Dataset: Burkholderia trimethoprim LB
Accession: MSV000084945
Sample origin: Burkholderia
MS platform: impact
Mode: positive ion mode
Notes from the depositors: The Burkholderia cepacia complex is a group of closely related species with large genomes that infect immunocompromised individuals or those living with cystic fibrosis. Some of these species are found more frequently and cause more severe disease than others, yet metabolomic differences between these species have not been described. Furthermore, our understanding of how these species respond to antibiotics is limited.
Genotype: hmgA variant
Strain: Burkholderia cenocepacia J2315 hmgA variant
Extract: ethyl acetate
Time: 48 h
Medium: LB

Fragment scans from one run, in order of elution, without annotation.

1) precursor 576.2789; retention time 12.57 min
strong (>30%): 301.140
medium (5-30%): 251.074 302.143 437.206 437.708
weak (<5%): 149.022 307.136 438.209

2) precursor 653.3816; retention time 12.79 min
strong (>30%): 653.384
medium (5-30%): 375.250
weak (<5%): 181.024 313.120 369.183 376.252 595.378

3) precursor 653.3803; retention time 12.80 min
strong (>30%): 653.386
medium (5-30%): 375.251
weak (<5%): 313.120 376.253 595.382

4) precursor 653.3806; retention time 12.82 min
strong (>30%): 653.386
medium (5-30%): 375.251
weak (<5%): 181.024 313.120 376.255 567.280 595.381 596.384

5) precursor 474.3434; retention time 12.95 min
strong (>30%): 117.091 175.133 419.277
medium (5-30%): 233.173

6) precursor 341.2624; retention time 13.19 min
strong (>30%): 341.265
weak (<5%): 86.096

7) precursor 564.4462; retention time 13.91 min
strong (>30%): 428.333 428.834
medium (5-30%): 283.194 293.179 295.224 301.207 311.189 329.199 347.211 429.336
weak (<5%): 223.100

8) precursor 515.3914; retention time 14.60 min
strong (>30%): 112.028 231.142 350.257 350.758 515.394
medium (5-30%): 85.100 95.084 131.001 223.048 240.148 295.193 313.205 331.215 351.261 387.243
weak (<5%): 81.069 313.274

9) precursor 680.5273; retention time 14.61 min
strong (>30%): 350.257 350.759 353.265 515.395
medium (5-30%): 231.142 351.260 354.269 515.896 516.397

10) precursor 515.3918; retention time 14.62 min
strong (>30%): 231.142 350.256 350.758 515.394
medium (5-30%): 95.085 112.027 131.001 223.048 240.148 295.194 313.203 331.215 351.260 387.241
weak (<5%): 85.100

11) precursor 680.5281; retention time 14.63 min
strong (>30%): 350.257 350.758 353.265 515.394
medium (5-30%): 231.142 351.260 354.268 515.896 516.397

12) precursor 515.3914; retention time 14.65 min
strong (>30%): 231.143 350.258 350.760 515.396
medium (5-30%): 112.028 131.001 223.048 295.195 313.205 331.217 351.261 387.242
weak (<5%): 85.101 95.085 240.148 405.253

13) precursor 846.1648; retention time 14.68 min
strong (>30%): 350.257 350.759 515.395
medium (5-30%): 351.260 515.897 516.399

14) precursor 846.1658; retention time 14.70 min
strong (>30%): 350.257 350.758 515.394
medium (5-30%): 351.259 515.896 516.397

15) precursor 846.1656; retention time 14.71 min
strong (>30%): 350.257 350.759 515.395
medium (5-30%): 351.261 515.897 516.398

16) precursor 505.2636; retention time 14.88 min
strong (>30%): 136.052 505.268
medium (5-30%): 124.112 138.049
weak (<5%): 123.117

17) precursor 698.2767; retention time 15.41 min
strong (>30%): 159.116 622.280
medium (5-30%): 160.120 174.140 433.117 551.197 607.258 623.285 635.290 698.283
weak (<5%): 131.085 204.150

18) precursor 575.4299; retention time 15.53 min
strong (>30%): 307.194 325.205 343.216
medium (5-30%): 119.085 308.198 326.207 344.221 575.432

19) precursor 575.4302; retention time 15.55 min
strong (>30%): 307.194 325.205 343.216
medium (5-30%): 119.085 308.198 326.209 573.398 575.434
weak (<5%): 344.219

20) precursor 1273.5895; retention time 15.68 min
strong (>30%): 637.307 638.310 1273.603
medium (5-30%): 581.244 639.314

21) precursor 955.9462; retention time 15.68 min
strong (>30%): 637.306 638.310
medium (5-30%): 581.244 582.247 639.312

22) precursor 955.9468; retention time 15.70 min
strong (>30%): 581.244 637.306 638.310
medium (5-30%): 582.247 639.313

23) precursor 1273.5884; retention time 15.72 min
strong (>30%): 637.306 638.309 1273.601
medium (5-30%): 581.243 639.312
weak (<5%): 582.247

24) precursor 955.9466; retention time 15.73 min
strong (>30%): 581.243 637.305 638.309
medium (5-30%): 582.246 639.312

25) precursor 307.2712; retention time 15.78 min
strong (>30%): 307.275
medium (5-30%): 85.076
weak (<5%): 111.055 139.086 153.102

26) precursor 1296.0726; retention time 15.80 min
strong (>30%): 659.287 660.291 1296.085
medium (5-30%): 637.305 661.295 977.435 977.937 978.439 978.941 1292.574 1293.076 1293.584 1294.089
weak (<5%): 974.939

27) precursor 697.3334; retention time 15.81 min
strong (>30%): 393.087 581.242 637.303 638.310 659.285
medium (5-30%): 147.116 337.023 394.087 525.180 526.184 582.245 639.311 656.279 660.289

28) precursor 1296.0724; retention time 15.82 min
strong (>30%): 659.286 660.290 1296.082
medium (5-30%): 637.306 661.292 977.435 977.935 978.437 978.938 1292.572 1293.079 1293.580 1294.085
weak (<5%): 659.788 975.451

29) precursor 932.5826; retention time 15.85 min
strong (>30%): 581.242 637.304 638.308
medium (5-30%): 296.294 393.087 525.180 582.246 639.310 932.589
weak (<5%): 297.299

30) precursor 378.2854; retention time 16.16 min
strong (>30%): 131.001 378.290
medium (5-30%): 112.027 149.012 223.050 267.270 323.227 341.237 341.303 359.249

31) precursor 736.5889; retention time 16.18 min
strong (>30%): 378.290 381.298
medium (5-30%): 245.159 378.792 379.292 382.302 557.444 557.945 558.447

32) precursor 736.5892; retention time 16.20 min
strong (>30%): 378.289 381.297
medium (5-30%): 378.791 379.293 382.301 557.442 557.945 558.446
weak (<5%): 245.158

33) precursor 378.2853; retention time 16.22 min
strong (>30%): 378.287
medium (5-30%): 95.084 112.027 131.001 149.012 223.048 245.157 267.268 323.225 341.235 341.303 359.246
weak (<5%): 85.100

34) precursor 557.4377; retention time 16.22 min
strong (>30%): 245.158 378.288 378.789 557.440
medium (5-30%): 85.100 95.084 112.027 131.001 223.048 254.163 323.225 341.237 341.303 359.247 379.291 415.271
weak (<5%): 71.086 121.033 197.128 246.159 416.273 433.282

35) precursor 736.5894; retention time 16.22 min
strong (>30%): 378.288 381.296
medium (5-30%): 245.158 378.790 379.291 382.300 557.441 557.942 558.445

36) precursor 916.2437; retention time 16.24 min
strong (>30%): 378.287 378.790 557.440 557.942
medium (5-30%): 379.290 558.442
weak (<5%): 736.593 737.095

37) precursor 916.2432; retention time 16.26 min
strong (>30%): 378.288 378.790 557.440 557.942
medium (5-30%): 379.291 558.444
weak (<5%): 736.594

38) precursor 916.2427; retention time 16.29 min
strong (>30%): 378.288 378.790 557.440 557.942
medium (5-30%): 379.290 558.444
weak (<5%): 736.591

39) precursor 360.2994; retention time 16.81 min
strong (>30%): 360.304
medium (5-30%): 86.096 88.076 102.092 256.264

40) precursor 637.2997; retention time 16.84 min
strong (>30%): 337.024 393.087 637.307
medium (5-30%): 147.118 260.993 394.091
weak (<5%): 83.049 163.015 307.111
